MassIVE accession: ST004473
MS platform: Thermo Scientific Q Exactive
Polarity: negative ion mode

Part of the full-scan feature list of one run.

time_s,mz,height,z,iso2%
1030,616.908,9.6e4,-,-
1030,137.036,8.0e4,-,-
1030,402.917,1.5e5,-,-
1030,247.104,1.4e5,-,-
1030,564.874,1.2e5,-,-
1030,388.922,9.9e4,-,-
1030,128.045,8.3e4,-,-
1030,178.984,3.8e4,-,-
1031,568.986,2.8e5,-,-
1031,451.975,1.1e5,-,-
1031,113.024,9.5e4,-,-
1031,100.010,4.5e5,-,-
1031,304.940,3.2e5,-,-
1031,592.947,2.5e5,-,-
1031,181.086,2.4e5,-,-
1031,802.896,1.9e5,-,-
1031,580.905,1.8e5,-,-
1031,353.949,1.7e5,-,-
1031,452.985,1.1e5,-,-
1031,261.979,9.7e4,-,-
1031,329.174,9.4e4,-,-
1031,179.976,9.3e4,-,-
1031,884.898,8.6e4,-,-
1031,369.972,7.8e4,-,-
1032,305.192,3.6e5,-,-
1032,411.983,3.0e5,-,-
1032,322.995,3.0e5,-,-
1032,688.945,2.7e5,-,-
1032,362.988,2.3e5,-,-
1032,213.086,2.0e5,-,-
1032,227.005,1.8e5,-,-
1032,436.928,1.7e5,-,-
1032,444.991,1.7e5,-,-
1032,263.147,1.5e5,-,-
1032,544.939,1.4e5,-,-
1032,140.840,7.0e4,-,-
1032,540.913,3.9e5,-,-
1032,322.000,3.7e5,-,-
1032,674.950,3.3e5,-,-
1032,565.940,2.3e5,-,-
1032,517.955,2.3e5,-,-
1032,838.956,1.7e5,-,-
1032,345.219,1.4e5,-,-
1032,483.937,1.3e5,-,-
1032,574.911,1.2e5,-,-
1032,673.975,1.2e5,-,-
1032,510.962,1.2e5,-,-
1032,585.937,1.1e5,-,-
1032,592.966,1.0e5,-,-
1033,98.975,3.0e5,-,-
1033,404.998,3.0e5,-,-
1033,512.958,2.5e5,-,-
1033,662.909,2.3e5,-,-
1033,509.968,1.9e5,-,-
1033,330.964,1.7e5,-,-
1033,246.857,1.7e5,-,-
1033,640.456,1.4e5,-,-
1033,328.793,1.3e5,-,-
1033,495.917,1.2e5,-,-
1033,328.000,1.1e5,-,-
1033,507.927,1.1e5,-,-
1034,696.932,4.2e5,-,-
1034,778.935,2.8e5,-,-
1034,756.953,2.1e5,-,-
1034,484.920,1.4e5,-,-
1034,74.024,1.3e5,-,-
1034,307.003,1.2e5,-,-
1034,226.028,1.2e5,-,-
1034,671.933,1.2e5,-,-
1034,589.929,1.1e5,-,-
1034,493.985,2.6e5,-,-
1034,533.985,2.1e5,-,-
1034,720.893,1.6e5,-,-
1034,818.927,1.5e5,-,-
1035,573.956,2.8e5,-,-
1035,443.996,2.3e5,-,-
1035,454.945,2.2e5,-,-
1035,283.961,1.8e5,-,-
1035,491.952,1.7e5,-,-
1035,171.027,1.3e5,-,-
1035,496.949,1.0e5,-,-
1035,712.963,3.7e5,-,-
1035,643.978,1.5e5,-,-
1035,247.106,1.5e5,-,-
1035,659.924,1.2e5,-,-
1035,618.922,1.1e5,-,-
1036,553.960,3.3e5,-,-
1036,166.994,2.0e5,-,-
1036,138.988,1.7e5,-,-
1036,181.087,3.1e5,-,-
1036,99.038,2.8e5,-,-
1036,412.967,2.5e5,-,-
1037,224.999,4.5e5,-,-
1037,610.936,3.1e5,-,-
1037,236.065,1.7e5,-,-
1037,518.931,1.7e5,-,-
1037,487.001,1.6e5,-,-
1037,265.075,1.4e5,-,-
1037,370.981,1.3e5,-,-
1037,120.016,2.9e5,-,-
1037,606.999,2.2e5,-,-
1037,546.975,2.1e5,-,-
1037,422.968,1.9e5,-,-
1037,826.914,1.8e5,-,-
1037,517.452,1.7e5,-,-
1037,101.011,1.6e5,-,-
1037,578.952,1.4e5,-,-
1037,157.012,1.4e5,-,-
1037,411.254,1.2e5,-,-
1037,222.982,6.0e4,-,-
1038,635.963,4.5e5,-,-
1038,442.964,3.3e5,-,-
1038,98.975,2.7e5,-,-
1038,528.932,2.7e5,-,-
1038,561.975,2.7e5,-,-
1038,181.035,2.0e5,-,-
1038,693.439,1.9e5,-,-
1038,487.931,1.9e5,-,-
1038,329.980,1.6e5,-,-
1039,451.983,4.1e5,-,-
1039,779.998,3.3e5,-,-
1039,599.456,2.9e5,-,-
1039,495.946,2.3e5,-,-
1039,647.943,2.2e5,-,-
1039,673.974,1.9e5,-,-
1039,386.786,4.4e5,-,-
1039,591.971,2.2e5,-,-
1039,344.813,2.2e5,-,-
1039,180.038,2.1e5,-,-
1039,262.878,2.0e5,-,-
1039,696.961,2.0e5,-,-
1039,468.708,1.8e5,-,-
1039,534.981,1.7e5,-,-
1039,292.011,1.4e5,-,-
1039,221.031,1.4e5,-,-
1040,404.003,3.6e5,-,-
1040,475.950,3.5e5,-,-
1040,860.938,2.4e5,-,-
1040,586.482,2.4e5,-,-
1040,532.955,2.3e5,-,-
1040,794.966,2.2e5,-,-
1040,677.465,2.2e5,-,-
1040,824.961,2.2e5,-,-
1040,82.003,2.0e5,-,-
1040,681.949,1.7e5,-,-
1040,908.916,1.7e5,-,-
1040,934.952,1.5e5,-,-
1040,510.016,1.4e5,-,-
1040,595.992,7.8e4,-,-
1040,263.149,2.6e5,-,-
1040,180.041,2.2e5,-,-
1040,838.957,1.7e5,-,-
1040,225.994,1.7e5,-,-
1040,121.014,1.6e5,-,-
1040,87.045,1.4e5,-,-
1040,140.009,1.3e5,-,-
1040,636.019,1.3e5,-,-
1041,764.940,2.0e5,-,-
1041,811.949,1.9e5,-,-
1041,365.964,1.7e5,-,-
1041,144.975,1.6e5,-,-
1041,602.977,3.1e5,-,-
1041,656.954,2.0e5,-,-
1041,520.973,1.5e5,-,-
1042,676.965,4.4e5,-,-
1042,700.954,4.1e5,-,-
1042,569.934,3.7e5,-,-
1042,183.013,3.2e5,-,-
1042,536.948,3.2e5,-,-
1042,729.947,3.0e5,-,-
1042,130.060,2.7e5,-,-
1042,346.011,2.7e5,-,-
1042,396.971,2.3e5,-,-
1042,796.958,2.1e5,-,-
1042,744.911,1.8e5,-,-
1042,430.984,1.8e5,-,-
1042,135.045,1.6e5,-,-
1042,895.018,8.5e4,-,-
1043,410.721,1.4e5,-,-
1043,659.953,4.0e5,-,-
1043,770.948,2.6e5,-,-
1043,248.997,2.1e5,-,-
1043,650.013,2.0e5,-,-
1043,893.951,1.3e5,-,-
1043,427.300,1.2e5,-,-
1044,651.937,3.6e5,-,-
1044,550.948,4.4e5,-,-
1044,128.005,3.7e5,-,-
1044,705.986,3.3e5,-,-
1044,614.958,2.7e5,-,-
1044,746.987,2.5e5,-,-
1044,390.001,2.2e5,-,-
1044,264.008,2.2e5,-,-
1044,682.938,2.1e5,-,-
1044,787.989,1.8e5,-,-
1044,245.997,1.8e5,-,-
1044,222.982,8.9e4,-,-
1045,494.995,4.5e5,-,-
1045,554.990,4.3e5,-,-
1045,640.457,4.0e5,-,-
1045,582.980,3.9e5,-,-
1045,710.982,3.8e5,-,-
1045,758.967,3.4e5,-,-
1045,763.951,3.1e5,-,-
1045,624.483,2.3e5,-,-
1045,546.962,1.7e5,-,-
1045,741.982,1.7e5,-,-
1045,226.028,1.6e5,-,-
1045,753.937,1.6e5,-,-
1045,451.975,8.7e4,-,-
1045,546.975,3.0e5,-,-
1045,517.955,2.3e5,-,-
1045,665.484,2.2e5,-,-
1045,87.045,1.8e5,-,-
1045,797.542,1.4e5,-,-
1045,101.011,7.8e4,-,-
1046,199.170,1.9e5,-,-
1046,587.976,3.5e5,-,-
1046,486.006,3.3e5,-,-
1046,710.968,2.5e5,-,-
1046,410.003,2.5e5,-,-
1046,729.947,2.3e5,-,-
1046,648.974,2.0e5,-,-
1046,660.955,1.9e5,-,-
1046,495.006,1.8e5,-,-
1046,898.935,1.8e5,-,-
1046,554.040,1.6e5,-,-
1047,770.977,3.8e5,-,-
1047,741.955,3.8e5,-,-
1047,344.810,3.8e5,-,-
1047,918.979,3.1e5,-,-
1047,891.024,2.9e5,-,-
1047,330.989,2.5e5,-,-
1047,595.463,2.1e5,-,-
1047,140.910,1.7e5,-,-
1048,727.520,4.5e5,2,-
1048,342.979,4.1e5,-,-
1048,265.017,4.0e5,-,-
1048,636.993,3.7e5,-,-
1048,587.963,3.3e5,-,-
1048,603.972,3.3e5,-,-
1048,813.015,2.8e5,-,-
1048,615.954,2.7e5,-,-
1048,82.003,2.7e5,-,-
1048,619.020,2.4e5,-,-
1048,141.194,2.2e5,-,-
1048,727.962,2.0e5,-,-
1048,307.998,1.7e5,-,-
1048,292.011,9.6e4,-,-
1048,623.982,3.8e5,-,-
1048,942.941,2.6e5,-,-
1048,99.038,2.6e5,-,-
1048,428.014,2.4e5,-,-
1048,701.456,1.7e5,-,-
1048,541.979,8.5e4,-,-
1049,618.951,4.3e5,-,-
1049,868.925,4.2e5,-,-
1049,144.024,4.0e5,-,-
1049,897.945,4.0e5,-,-
1049,782.957,3.8e5,-,-
1049,225.027,3.4e5,-,-
1049,563.013,3.2e5,-,-
1049,934.951,2.0e5,-,-
1049,715.539,1.9e5,-,-
1049,568.010,1.9e5,-,-
1049,411.254,1.0e5,-,-
1049,689.475,4.2e5,-,-
1049,659.980,3.1e5,-,-
1049,811.978,2.8e5,-,-
1049,742.958,2.6e5,-,-
1049,642.981,2.5e5,-,-
1049,534.981,1.9e5,-,-
1049,410.721,1.2e5,-,-
1050,673.028,3.8e5,-,-
1050,944.508,3.5e5,-,-
1050,595.992,3.3e5,-,-
1050,799.046,3.0e5,-,-
1050,891.526,3.0e5,-,-
1050,962.048,2.9e5,-,-
1050,674.980,2.3e5,-,-
1050,764.940,1.4e5,-,-
1050,881.049,9.7e4,-,-
1050,669.966,4.3e5,-,-
1050,692.973,4.0e5,-,-
1050,644.973,3.9e5,-,-
1050,604.515,3.5e5,-,-
1050,345.220,3.5e5,-,-
1050,730.477,3.1e5,-,-
1050,551.448,2.3e5,-,-
1050,344.813,2.3e5,-,-
1050,687.020,2.3e5,-,-
1050,915.988,2.3e5,-,-
1050,550.623,2.3e5,-,-
1050,956.988,1.9e5,-,-
1050,835.939,1.8e5,-,-
1050,306.198,1.7e5,-,-
1050,245.997,8.5e4,-,-
1051,939.447,3.2e5,-,-
1051,664.984,3.1e5,-,-
1051,804.954,2.7e5,-,-
1051,633.979,2.5e5,-,-
1051,592.977,2.5e5,-,-
1051,996.988,2.0e5,-,-
1051,203.032,1.7e5,-,-
1051,850.025,4.4e5,2,-
1051,566.470,4.3e5,-,-
1051,537.016,4.0e5,-,-
1051,722.948,3.7e5,-,-
1051,471.985,3.7e5,-,-
1051,562.971,3.4e5,-,-
1051,521.969,3.3e5,-,-
1051,586.482,2.7e5,-,-
1051,811.950,2.7e5,-,-
1051,389.006,2.6e5,-,-
1051,374.006,2.2e5,-,-
1051,771.479,2.0e5,-,-
1051,426.737,1.8e5,-,-
1051,305.856,1.3e5,-,-
1052,886.465,4.1e5,-,-
1052,681.459,4.1e5,-,-
1052,717.018,4.1e5,-,-
1052,862.505,3.9e5,2,-
1052,756.040,3.0e5,-,-
1052,840.972,2.7e5,-,-
1052,898.446,2.5e5,-,-
1052,670.467,2.5e5,-,-
1052,985.508,2.5e5,-,-
1052,413.003,2.1e5,-,-
1052,787.988,2.0e5,-,-
1052,627.483,9.5e4,-,-
1053,938.947,4.3e5,-,-
1053,966.959,3.8e5,-,-
1053,950.927,3.5e5,-,-
1053,587.976,3.4e5,-,-
1053,942.997,3.2e5,-,-
1053,775.443,3.0e5,-,-
1053,551.444,2.8e5,-,-
1053,582.967,2.6e5,-,-
1053,593.030,2.1e5,-,-
1053,973.028,1.9e5,-,-
1053,794.935,9.3e4,-,-
1053,893.952,9.0e4,-,-
1053,903.506,4.5e5,-,-
1053,331.000,3.9e5,-,-
1053,607.472,3.4e5,-,-
1053,799.969,3.1e5,-,-
1053,932.026,2.3e5,-,-
1053,897.497,2.3e5,-,-
1053,823.958,2.2e5,-,-
1053,715.981,2.2e5,-,-
1053,838.043,2.1e5,-,-
1053,504.996,2.1e5,-,-
1053,140.009,2.1e5,-,-
1053,751.968,1.6e5,-,-
1054,636.493,4.2e5,2,-
1054,493.492,3.7e5,-,-
1054,891.023,3.3e5,-,-
1054,550.618,2.8e5,-,-
1054,979.948,2.7e5,-,-
1054,628.966,3.1e5,2,-
1054,124.002,2.9e5,-,-
1054,652.439,1.6e5,-,-
1055,632.952,4.2e5,-,-
1055,717.966,2.8e5,-,-
1055,525.467,2.5e5,-,-
1055,729.946,1.9e5,-,-
1055,685.976,1.8e5,-,-
1055,340.990,1.7e5,-,-
1055,180.038,1.6e5,-,-
1055,533.977,8.9e4,-,-
1055,659.953,4.2e5,1,-
1055,692.938,4.1e5,-,-
1055,345.221,3.4e5,-,-
1055,558.454,3.0e5,-,-
1055,541.966,2.6e5,-,-
1055,322.995,2.5e5,-,-
1055,770.947,2.1e5,-,-
1055,756.953,2.0e5,-,-
1055,860.937,2.0e5,-,-
1055,758.968,2.0e5,-,-
1055,688.944,1.9e5,-,-
1055,427.300,1.6e5,-,-
1055,650.013,1.6e5,-,-
1055,838.955,1.5e5,-,-
1056,468.946,4.3e5,-,-
1056,599.456,2.6e5,-,-
1056,569.934,2.3e5,-,-
1056,422.968,2.2e5,-,-
1056,322.000,2.1e5,-,-
1056,225.994,2.1e5,-,-
1056,591.971,2.0e5,-,-
1056,778.935,1.8e5,-,-
1056,827.923,1.8e5,-,-
1056,120.020,1.7e5,-,-
1056,665.483,1.5e5,-,-
1056,101.010,1.4e5,-,-
1056,533.950,1.4e5,-,-
1056,908.917,1.4e5,-,-
1056,560.978,1.4e5,-,-
1056,541.978,1.3e5,-,-
